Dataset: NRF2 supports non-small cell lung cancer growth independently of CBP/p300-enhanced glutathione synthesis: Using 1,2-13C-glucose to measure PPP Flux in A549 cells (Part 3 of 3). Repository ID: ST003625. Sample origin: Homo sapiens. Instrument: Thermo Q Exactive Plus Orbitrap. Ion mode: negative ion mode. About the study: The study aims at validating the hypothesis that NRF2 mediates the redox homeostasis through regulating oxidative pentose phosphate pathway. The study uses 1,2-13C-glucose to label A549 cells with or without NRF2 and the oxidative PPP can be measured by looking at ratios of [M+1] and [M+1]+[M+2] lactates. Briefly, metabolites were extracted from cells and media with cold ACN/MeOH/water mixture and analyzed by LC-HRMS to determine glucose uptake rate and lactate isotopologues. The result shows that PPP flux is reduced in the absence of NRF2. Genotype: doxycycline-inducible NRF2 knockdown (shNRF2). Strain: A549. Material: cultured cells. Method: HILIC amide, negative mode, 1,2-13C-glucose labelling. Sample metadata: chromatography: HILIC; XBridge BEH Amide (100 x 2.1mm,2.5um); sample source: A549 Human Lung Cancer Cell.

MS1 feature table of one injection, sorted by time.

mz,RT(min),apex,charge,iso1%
135.050,3.83,7.5e5,-,-
123.901,3.84,1.4e6,-,-
132.029,3.84,6.5e5,-,-
125.899,3.84,5.4e5,-,-
128.959,3.85,2.4e6,-,-
273.110,3.85,3.5e6,1,8
332.130,3.85,2.8e6,-,-
310.115,3.85,2.3e6,-,-
212.979,3.85,2.0e6,-,-
229.084,3.85,1.9e6,-,-
275.117,3.85,1.7e6,-,-
300.158,3.85,1.3e6,-,-
271.104,3.85,1.1e6,1,10
330.123,3.85,1.0e6,-,-
249.977,3.85,7.4e5,-,-
227.077,3.85,6.0e5,-,-
291.006,3.85,5.7e5,-,-
165.067,3.85,5.1e5,-,-
219.055,3.86,2.4e6,1,5
132.029,3.86,2.3e6,-,-
146.081,3.86,2.3e6,-,-
217.048,3.86,9.3e5,-,-
192.033,3.86,4.7e5,-,-
330.168,3.86,4.1e5,-,-
306.087,3.87,4.5e6,-,-
195.033,3.87,3.5e6,-,-
191.994,3.87,1.0e6,-,-
193.035,3.87,8.4e5,-,-
203.067,3.87,8.2e5,-,-
375.150,3.87,8.0e5,-,-
373.144,3.87,6.0e5,-,-
198.043,3.87,5.8e5,-,-
273.000,3.87,5.1e5,-,-
205.074,3.87,4.1e5,-,-
624.067,3.87,8.2e5,-,-
165.018,3.87,5.5e5,-,-
195.044,3.87,4.4e5,-,-
499.052,3.88,4.2e6,1,19
106.980,3.88,9.9e5,-,-
374.037,3.88,6.1e5,-,-
574.963,3.88,6.1e5,-,-
539.005,3.88,5.4e5,-,-
521.033,3.88,5.2e5,-,-
662.023,3.88,5.0e5,-,-
94.980,3.88,4.7e5,-,-
125.003,3.88,3.5e6,-,-
537.008,3.88,2.3e6,-,-
81.952,3.88,1.0e6,-,-
411.993,3.88,4.2e5,-,-
126.048,3.88,4.0e5,-,-
250.020,3.88,3.9e5,-,-
171.065,3.89,9.4e5,-,-
197.039,3.89,5.2e5,-,-
280.988,3.89,4.4e5,-,-
111.019,3.89,2.1e6,-,-
347.044,3.89,5.5e5,-,-
289.059,3.89,5.2e5,-,-
149.045,3.89,4.4e5,-,-
304.071,3.90,3.7e6,1,10
144.029,3.90,2.6e6,-,-
196.036,3.90,1.7e6,-,-
288.067,3.90,1.2e6,-,-
288.056,3.90,1.0e6,-,-
106.980,3.90,9.6e5,-,-
449.949,3.90,8.6e5,-,-
290.062,3.90,7.7e5,-,-
82.029,3.90,4.7e5,-,-
311.115,3.90,4.0e6,-,-
217.039,3.90,2.4e6,-,-
360.130,3.90,2.2e6,-,-
215.032,3.90,9.6e5,-,-
219.036,3.90,6.8e5,-,-
101.023,3.91,4.0e6,1,15
296.135,3.91,3.7e6,1,18
367.174,3.91,3.0e6,-,-
146.081,3.91,2.8e6,-,-
271.095,3.91,2.6e6,-,-
207.968,3.91,2.5e6,-,-
206.010,3.91,1.9e6,-,-
343.037,3.91,1.7e6,-,-
330.114,3.91,1.4e6,-,-
273.101,3.91,1.3e6,-,-
222.076,3.91,1.1e6,-,-
87.008,3.91,8.6e5,-,-
269.088,3.91,8.5e5,-,-
187.072,3.91,8.3e5,-,-
276.132,3.91,7.3e5,-,-
364.153,3.91,6.0e5,-,-
72.016,3.91,5.8e5,-,-
302.173,3.91,5.7e5,-,-
131.034,3.91,4.9e5,-,-
150.048,3.91,4.1e5,-,-
151.051,3.91,3.9e5,-,-
163.051,3.91,5.1e6,1,5
71.013,3.91,3.9e6,-,-
61.017,3.91,3.4e6,-,-
113.023,3.91,2.9e6,-,-
124.065,3.91,2.9e6,-,-
145.041,3.91,2.6e6,-,-
73.019,3.91,2.5e6,-,-
227.068,3.91,2.4e6,-,-
117.048,3.91,2.1e6,-,-
232.105,3.91,1.9e6,-,-
103.030,3.91,1.8e6,-,-
161.045,3.91,1.8e6,-,-
300.158,3.91,1.7e6,-,-
279.042,3.91,1.6e6,-,-
185.093,3.91,1.4e6,-,-
61.025,3.91,1.3e6,-,-
167.082,3.91,1.1e6,-,-
90.027,3.91,1.1e6,-,-
133.041,3.91,1.1e6,-,-
225.061,3.91,1.1e6,-,-
93.048,3.91,1.1e6,-,-
143.034,3.91,9.2e5,-,-
73.025,3.91,8.9e5,-,-
246.121,3.91,7.4e5,-,-
72.019,3.91,6.5e5,-,-
86.032,3.91,6.4e5,-,-
105.048,3.91,6.3e5,-,-
168.089,3.91,6.2e5,-,-
123.059,3.91,5.6e5,-,-
85.028,3.91,4.8e5,-,-
229.084,3.91,4.3e5,-,-
132.037,3.91,4.1e5,-,-
278.044,3.92,2.6e6,-,-
200.033,3.92,1.9e6,-,-
264.028,3.92,1.4e6,-,-
198.074,3.92,1.3e6,-,-
92.042,3.92,1.1e6,-,-
218.022,3.92,1.0e6,-,-
241.084,3.92,1.0e6,-,-
158.994,3.92,7.5e5,-,-
184.058,3.92,7.5e5,-,-
87.035,3.92,6.3e5,-,-
239.077,3.92,6.0e5,-,-
114.027,3.92,5.6e5,-,-
97.019,3.92,5.5e5,-,-
265.066,3.92,5.3e5,-,-
74.031,3.92,5.3e5,-,-
417.939,3.92,5.2e5,-,-
166.076,3.92,4.6e5,-,-
90.029,3.92,4.0e5,-,-
403.923,3.92,4.0e5,-,-
214.048,3.92,5.0e6,1,8
61.017,3.92,3.3e6,-,-
157.053,3.93,8.6e5,-,-
61.017,3.94,3.1e6,-,-
196.059,3.94,7.6e5,-,-
73.028,3.94,5.8e5,-,-
296.126,3.94,3.9e5,-,-
198.017,3.95,4.1e6,1,8
393.972,3.95,9.2e5,-,-
156.980,3.95,5.4e5,-,-
61.017,3.95,3.6e6,-,-
407.987,3.95,1.9e6,1,14
505.964,3.95,1.2e6,-,-
310.010,3.95,9.2e5,-,-
143.034,3.95,4.7e5,-,-
491.949,3.96,7.4e5,-,-
603.942,3.96,6.6e5,-,-
118.930,3.96,5.6e5,-,-
187.001,3.96,5.2e5,-,-
142.970,3.96,4.4e5,-,-
506.852,3.96,4.5e5,-,-
115.030,3.97,3.1e6,-,-
214.040,3.97,4.5e5,-,-
633.864,3.97,4.3e5,-,-
91.030,3.97,5.0e6,-,-
340.927,3.97,4.0e6,-,-
520.868,3.97,1.6e6,-,-
226.936,3.97,1.2e6,-,-
424.889,3.97,9.7e5,-,-
139.975,3.97,9.5e5,-,-
618.845,3.97,9.1e5,-,-
730.839,3.97,8.8e5,-,-
746.852,3.97,4.7e5,-,-
732.836,3.97,4.3e5,-,-
143.978,3.98,3.0e6,-,-
634.859,3.98,1.2e6,-,-
130.957,3.98,1.0e6,-,-
522.866,3.98,7.6e5,-,-
310.898,3.98,6.6e5,-,-
60.990,3.98,4.0e5,-,-
550.898,3.98,3.1e6,1,13
620.843,3.98,4.5e5,-,-
439.908,3.98,4.2e5,-,-
73.025,3.98,4.1e5,-,-
538.880,3.98,4.0e5,-,-
241.955,3.98,3.9e5,-,-
646.877,3.99,3.9e6,1,14
173.056,3.99,6.1e5,-,-
356.941,3.99,5.9e5,-,-
408.875,3.99,5.7e5,-,-
256.966,3.99,2.4e6,1,9
132.945,3.99,1.3e6,-,-
246.121,3.99,4.1e5,-,-
95.980,3.99,3.9e5,-,-
324.914,4.00,4.0e6,-,-
438.904,4.00,3.6e6,-,-
